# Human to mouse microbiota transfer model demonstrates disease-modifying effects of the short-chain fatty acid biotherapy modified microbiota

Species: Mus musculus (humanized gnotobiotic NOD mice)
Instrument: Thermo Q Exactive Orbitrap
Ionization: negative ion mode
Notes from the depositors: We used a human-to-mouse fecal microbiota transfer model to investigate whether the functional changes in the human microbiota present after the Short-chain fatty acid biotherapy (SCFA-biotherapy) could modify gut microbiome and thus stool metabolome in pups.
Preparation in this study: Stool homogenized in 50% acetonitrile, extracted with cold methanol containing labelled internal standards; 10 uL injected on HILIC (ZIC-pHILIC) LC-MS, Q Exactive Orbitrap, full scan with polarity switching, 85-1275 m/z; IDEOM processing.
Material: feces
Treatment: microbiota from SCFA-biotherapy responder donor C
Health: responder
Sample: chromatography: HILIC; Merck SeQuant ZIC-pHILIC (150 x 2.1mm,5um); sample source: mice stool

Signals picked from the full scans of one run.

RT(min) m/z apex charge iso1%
3.81 485.326 2.5e7 - -
3.81 179.091 7.7e6 - -
3.81 359.189 4.5e6 - -
3.81 554.319 3.5e6 - -
3.81 570.315 3.2e6 - -
3.84 157.123 1.3e7 - -
3.86 412.179 8.2e6 1 26
3.89 322.243 9.9e6 - -
3.89 478.292 9.5e6 - -
3.89 275.148 6.4e6 - -
3.89 482.254 4.5e6 - -
3.89 255.160 3.1e6 - -
3.90 645.493 3.0e6 - -
3.96 267.133 4.6e6 - -
3.96 583.284 4.0e6 - -
3.98 290.136 1.8e8 2 35
3.98 556.325 8.4e6 - -
3.98 297.112 3.4e6 - -
3.98 316.634 2.9e6 - -
3.99 311.222 6.3e6 - -
3.99 279.265 3.4e6 - -
3.99 269.176 3.1e6 - -
4.01 582.281 6.0e6 - -
4.02 565.283 1.7e7 1 38
4.02 433.332 3.0e6 - -
4.04 282.138 1.6e8 2 33
4.04 452.278 2.7e7 - -
4.04 476.277 5.7e6 - -
4.04 287.223 4.8e6 - -
4.04 580.325 3.8e6 - -
4.05 581.278 1.5e7 - -
4.07 155.108 5.7e6 - -
4.08 291.137 1.6e7 2 23
4.11 403.269 8.3e6 1 28
4.11 329.232 7.7e6 - -
4.11 557.328 3.3e6 - -
4.11 466.304 3.1e6 - -
4.13 339.156 1.5e7 - -
4.16 331.247 8.1e6 - -
4.19 487.341 2.9e7 - -
4.19 471.311 4.1e6 - -
4.20 512.268 8.8e6 - -
4.20 340.159 3.0e6 - -
4.23 439.266 1.4e7 1 24
4.25 363.217 4.0e6 - -
4.28 438.262 5.4e7 - -
4.28 424.246 1.2e7 1 29
4.28 488.345 1.0e7 - -
4.28 357.166 3.0e6 - -
4.29 516.283 6.1e6 - -
4.29 649.345 5.5e6 - -
4.29 450.262 3.7e6 - -
4.29 472.350 3.4e6 - -
4.31 295.155 3.6e7 2 37
4.31 591.318 1.2e7 1 35
4.32 393.227 4.5e6 - -
4.34 458.371 8.7e6 - -
4.35 391.286 7.2e6 1 30
4.38 294.148 6.8e6 - -
4.40 296.159 4.4e6 - -
4.41 457.368 2.3e7 - -
4.43 512.332 3.4e6 - -
4.44 473.362 1.3e7 - -
4.44 241.087 7.7e6 1 16
4.44 589.303 5.3e6 1 45
4.44 410.229 4.3e6 - -
4.47 263.130 4.2e6 - -
4.49 489.356 7.6e6 1 34
4.50 519.324 5.0e6 - -
4.50 487.306 4.5e6 - -
4.50 504.340 4.2e6 - -
4.53 453.283 6.2e6 - -
4.56 182.046 4.1e6 - -
4.58 406.268 6.3e6 - -
4.58 474.366 5.5e6 - -
4.59 251.056 4.6e6 - -
4.59 155.108 4.2e6 - -
4.59 294.649 3.7e6 - -
4.61 514.283 6.5e7 - -
4.61 378.200 3.3e6 - -
4.61 619.297 3.1e6 - -
4.61 234.611 3.0e6 - -
4.64 409.223 8.0e6 - -
4.64 365.233 3.7e6 - -
4.66 407.280 2.7e8 1 26
4.66 367.212 4.2e6 - -
4.66 241.134 4.2e6 - -
4.66 227.129 3.9e6 - -
4.66 347.243 3.0e6 - -
4.67 249.149 3.2e8 2 32
4.67 499.306 6.6e7 1 34
4.67 343.212 6.0e7 1 18
4.67 423.275 3.2e7 1 23
4.67 530.279 1.6e7 1 42
4.67 637.308 1.2e7 1 35
4.67 421.259 1.2e7 1 43
4.67 377.196 1.1e7 - -
4.67 427.233 9.7e6 1 32
4.67 329.231 7.6e6 - -
4.67 171.102 6.8e6 - -
4.67 242.141 6.6e6 - -
4.67 383.207 5.4e6 - -
4.67 186.081 5.1e6 - -
4.67 461.291 5.0e6 - -
4.67 453.291 4.9e6 - -
4.67 385.223 4.4e6 - -
4.67 300.140 4.4e6 2 57
4.67 387.238 3.7e6 - -
4.67 164.113 3.3e6 - -
4.67 458.275 3.3e6 - -
4.67 256.140 3.0e6 - -
4.67 417.249 3.0e6 - -
4.69 283.146 7.3e8 2 34
4.69 257.147 2.8e8 2 34
4.69 250.157 1.2e8 2 37
4.69 567.299 1.0e8 1 35
4.69 515.301 4.3e7 1 31
4.69 258.154 3.7e7 2 34
4.69 243.115 3.1e7 2 30
4.69 291.144 3.0e7 2 47
4.69 196.094 2.8e7 2 24
4.69 210.126 2.5e7 2 33
4.69 305.125 2.1e7 2 32
4.69 235.117 1.6e7 2 39
4.69 393.195 1.4e7 1 20
4.69 234.109 1.2e7 - -
4.69 194.078 9.1e6 - -
4.69 235.152 8.9e6 2 25
4.69 295.609 8.4e6 2 39
4.69 359.207 8.4e6 1 27
4.69 204.091 8.2e6 2 40
4.69 487.236 7.0e6 1 41
4.69 195.086 6.9e6 - -
4.69 327.217 6.8e6 - -
4.69 409.191 6.4e6 1 35
4.69 298.635 6.3e6 - -
4.69 187.088 5.8e6 - -
4.69 411.238 5.4e6 1 43
4.69 273.170 4.3e6 - -
4.69 391.179 4.2e6 - -
4.69 389.163 4.2e6 - -
4.69 265.144 4.1e6 - -
4.69 203.084 3.7e6 - -
4.69 303.153 3.6e6 - -
4.69 225.113 3.5e6 - -
4.69 373.168 3.2e6 - -
4.69 471.241 3.2e6 - -
4.69 425.218 3.1e6 - -
4.69 241.147 3.0e6 - -
4.70 501.321 6.1e7 1 36
4.70 242.107 3.5e7 2 24
4.70 345.228 1.8e7 1 25
4.70 172.110 1.6e7 2 18
4.70 485.221 7.9e6 - -
4.70 273.135 7.9e6 2 27
4.70 264.139 4.5e6 - -
4.72 296.617 3.1e7 2 29
4.72 547.277 4.7e6 - -
4.72 341.196 3.1e6 - -
4.90 474.366 3.0e6 - -
4.99 503.336 1.2e7 - -
5.00 405.264 2.3e7 - -
5.00 253.108 1.6e7 1 13
5.00 298.133 1.3e7 2 40
5.00 365.233 8.9e6 1 26
5.00 375.179 4.5e6 1 36
5.00 453.284 4.3e6 - -
5.00 461.290 4.3e6 2 59
5.00 583.293 3.1e6 - -
5.02 407.280 4.9e8 1 28
5.02 250.157 1.1e8 2 37
5.02 343.212 8.7e7 1 18
5.02 242.107 5.6e7 2 24
5.02 530.279 2.7e7 1 26
5.02 305.125 2.5e7 2 38
5.02 210.126 2.3e7 2 19
5.02 196.094 2.1e7 2 23
5.02 171.102 1.5e7 - -
5.02 235.117 1.4e7 2 28
5.02 255.124 1.2e7 1 13
5.02 427.233 1.1e7 1 30
5.02 393.195 9.3e6 1 28
5.02 239.129 9.0e6 - -
5.02 204.091 8.6e6 2 15
5.02 195.086 8.5e6 2 19
5.02 485.220 7.1e6 1 44
5.02 528.263 6.6e6 1 22
5.02 238.107 6.0e6 - -
5.02 383.207 5.7e6 - -
5.02 219.601 5.5e6 - -
5.02 391.179 5.4e6 - -
5.02 425.218 5.2e6 - -
5.02 203.084 5.1e6 - -
5.02 385.222 5.0e6 - -
5.02 357.191 4.9e6 - -
5.02 462.298 4.2e6 - -
5.02 241.099 3.9e6 - -
5.02 244.605 3.7e6 - -
5.02 301.202 3.7e6 - -
5.02 150.097 3.4e6 - -
5.03 243.115 9.0e7 2 26
5.03 258.155 8.0e7 2 34
5.03 296.617 7.6e7 2 34
5.03 423.275 6.7e7 1 28
5.03 517.316 2.9e7 1 38
5.03 345.228 2.9e7 1 23
5.03 377.196 2.3e7 1 25
5.03 172.110 2.0e7 - -
5.03 359.207 1.9e7 1 18
5.03 487.236 1.8e7 1 29
5.03 421.259 1.6e7 - -
5.03 637.308 1.5e7 1 42
5.03 194.078 1.4e7 2 31
5.03 297.616 9.7e6 2 32
5.03 295.609 9.4e6 2 38
5.03 273.135 8.4e6 - -
5.03 232.114 7.5e6 - -
5.03 273.170 6.9e6 - -
5.03 389.165 6.8e6 1 34
5.03 389.192 5.7e6 1 26
5.03 265.145 5.6e6 2 26
5.03 547.276 5.5e6 1 35
5.03 327.217 5.0e6 - -
5.03 379.212 4.9e6 - -
5.03 540.256 4.8e6 - -
5.03 401.217 4.3e6 - -
5.03 203.129 3.8e6 - -
5.03 266.127 3.7e6 - -
5.03 219.588 3.6e6 - -
5.03 325.141 3.5e6 - -
5.03 347.243 3.4e6 - -
5.03 357.166 3.3e6 - -
5.03 318.151 3.2e6 - -
5.03 546.274 3.1e6 - -
5.03 387.238 3.0e6 - -
5.03 300.140 3.0e6 - -
5.05 349.140 6.0e6 - -
5.05 341.196 5.6e6 - -
5.05 393.264 4.5e6 1 35
5.05 317.197 3.9e6 - -
5.05 381.228 3.9e6 - -
5.05 289.112 3.4e6 - -
5.05 465.236 3.0e6 - -
5.06 393.167 3.3e6 - -
5.08 361.223 1.6e7 1 19
5.08 227.129 7.7e6 - -
5.08 259.158 5.1e6 - -
5.08 349.202 3.0e6 1 23
5.08 211.134 2.9e6 - -
5.09 379.249 4.3e6 - -
5.11 594.240 7.6e6 1 34
5.11 295.130 5.3e6 - -
5.11 353.172 3.0e6 - -
5.20 251.056 6.7e6 - -
5.21 285.171 1.5e7 1 17
5.23 182.046 4.5e6 - -
5.40 287.186 1.1e7 - -
5.64 377.196 3.3e6 1 27
5.68 251.056 7.3e6 1 12
5.70 182.046 7.0e6 1 10
5.70 112.985 4.4e6 - -
5.71 271.061 1.1e7 - -
5.73 241.087 5.5e6 1 17
5.85 264.087 4.9e6 - -
5.91 269.045 3.7e6 - -
7.47 323.124 9.4e6 2 33
7.48 281.130 5.9e6 - -
7.50 271.061 1.6e7 1 16
7.53 114.936 3.6e6 - -
7.54 179.035 8.6e6 - -
7.54 269.045 4.4e6 1 20
7.56 451.328 9.3e6 - -
7.56 503.336 4.7e6 - -
7.57 257.081 1.3e7 1 13
7.57 225.160 1.0e7 - -
7.57 487.341 9.4e6 1 32
7.57 513.328 8.1e6 1 31
7.57 677.495 3.1e6 - -
7.59 117.056 2.3e7 - -
7.59 285.170 2.0e7 1 15
7.59 282.062 1.2e7 1 13
7.59 304.614 9.6e6 - -
7.59 322.116 8.4e6 - -
7.59 337.038 4.7e6 - -
7.59 251.160 3.8e6 - -
7.59 304.068 3.6e6 - -
7.59 265.144 3.4e6 - -
7.59 208.062 3.3e6 - -
7.59 211.134 3.0e6 - -
7.60 296.617 4.7e8 2 32
7.60 243.115 1.3e8 1 5
7.60 258.155 6.6e7 1 8
7.60 297.616 5.4e7 2 28
7.60 232.028 4.7e7 1 9
7.60 287.186 3.6e7 1 16
7.60 227.129 2.6e7 1 16
7.60 222.091 1.7e7 2 44
7.60 256.119 9.8e6 - -
7.60 595.243 6.8e6 - -
7.60 172.110 6.7e6 - -
7.60 288.088 6.6e6 - -
7.60 319.073 6.2e6 - -
7.60 375.177 4.7e6 - -
7.60 478.293 4.5e6 - -
7.60 161.082 4.2e6 - -
7.60 739.496 3.8e6 - -
7.60 221.083 3.8e6 - -
7.60 223.108 3.6e6 - -
7.60 238.072 3.3e6 - -
7.60 347.135 3.0e6 - -
7.60 214.409 3.0e6 - -
7.62 269.066 1.3e8 1 13
7.62 329.103 4.8e7 1 16
7.62 438.261 4.7e7 1 28
7.62 282.138 4.1e7 2 36
7.62 239.056 4.0e7 1 12
7.62 514.283 3.8e7 - -
7.62 517.316 2.4e7 1 38
7.62 452.277 1.9e7 1 28
7.62 315.124 1.8e7 1 16
7.62 405.264 1.3e7 1 27
7.62 424.246 1.2e7 1 17
7.62 381.227 7.8e6 1 21
7.62 251.056 7.7e6 1 20
7.62 294.098 7.6e6 - -
7.62 158.082 7.0e6 - -
7.62 289.128 6.6e6 2 46
7.62 310.092 6.1e6 - -
7.62 295.155 5.7e6 - -
7.62 113.035 5.1e6 - -
7.62 252.087 5.0e6 - -
7.62 221.046 4.8e6 - -
7.62 234.077 4.6e6 - -
7.62 237.124 4.5e6 - -
7.62 270.098 4.5e6 - -
7.62 365.233 4.4e6 - -
7.62 228.087 4.1e6 - -
7.62 379.212 3.9e6 - -
7.62 308.114 3.8e6 - -
7.62 317.139 3.8e6 - -
7.62 380.135 3.7e6 - -
7.62 466.292 3.6e6 - -
7.62 312.108 3.4e6 - -
7.62 367.248 3.4e6 - -
7.62 280.082 3.4e6 - -
7.62 308.076 3.3e6 - -
7.62 262.072 3.3e6 - -
7.62 295.082 3.2e6 - -
7.62 200.093 3.1e6 - -
7.62 410.230 3.1e6 - -
7.62 128.035 3.0e6 - -
7.62 355.102 3.0e6 - -
7.62 544.258 3.0e6 - -
7.62 181.050 3.0e6 - -
7.63 283.146 3.2e8 2 34
7.63 407.279 2.3e8 1 25
7.63 305.124 8.9e7 2 32
7.63 249.149 8.0e7 2 34
7.63 257.147 6.4e7 2 39
7.63 290.136 5.8e7 2 36
7.63 423.274 5.7e7 1 26
7.63 125.035 5.1e7 - -
7.63 250.157 4.9e7 2 37
7.63 567.299 4.5e7 1 36
7.63 271.082 3.0e7 1 13
7.63 101.061 2.8e7 1 7
7.63 121.041 2.6e7 - -
7.63 530.278 2.5e7 1 29
7.63 343.212 2.3e7 1 19
7.63 501.321 2.1e7 1 35
7.63 295.609 2.0e7 2 29
7.63 291.144 1.9e7 2 38
7.63 241.083 1.9e7 - -
7.63 499.305 1.4e7 1 36
7.63 306.124 1.3e7 2 34
7.63 515.299 1.1e7 1 32
7.63 421.259 9.7e6 1 30
7.63 377.197 9.2e6 1 32
7.63 298.132 9.0e6 2 35
7.63 210.126 8.5e6 - -
7.63 637.308 8.5e6 1 42
7.63 581.278 8.4e6 1 37
7.63 238.108 8.3e6 - -
7.63 235.118 8.2e6 2 27
7.63 196.094 8.1e6 - -
7.63 359.207 8.0e6 - -
7.63 345.228 7.9e6 - -
7.63 149.028 7.6e6 - -
7.63 307.070 7.4e6 - -
7.63 268.082 7.2e6 - -
7.63 224.093 6.7e6 - -
7.63 379.248 6.3e6 - -
7.63 323.076 6.2e6 - -
7.63 273.135 6.1e6 - -
7.63 528.262 6.1e6 - -
7.63 253.072 5.8e6 - -
7.63 234.109 5.6e6 - -
7.63 441.146 5.5e6 - -
7.63 194.078 5.2e6 - -
7.63 113.024 4.5e6 - -
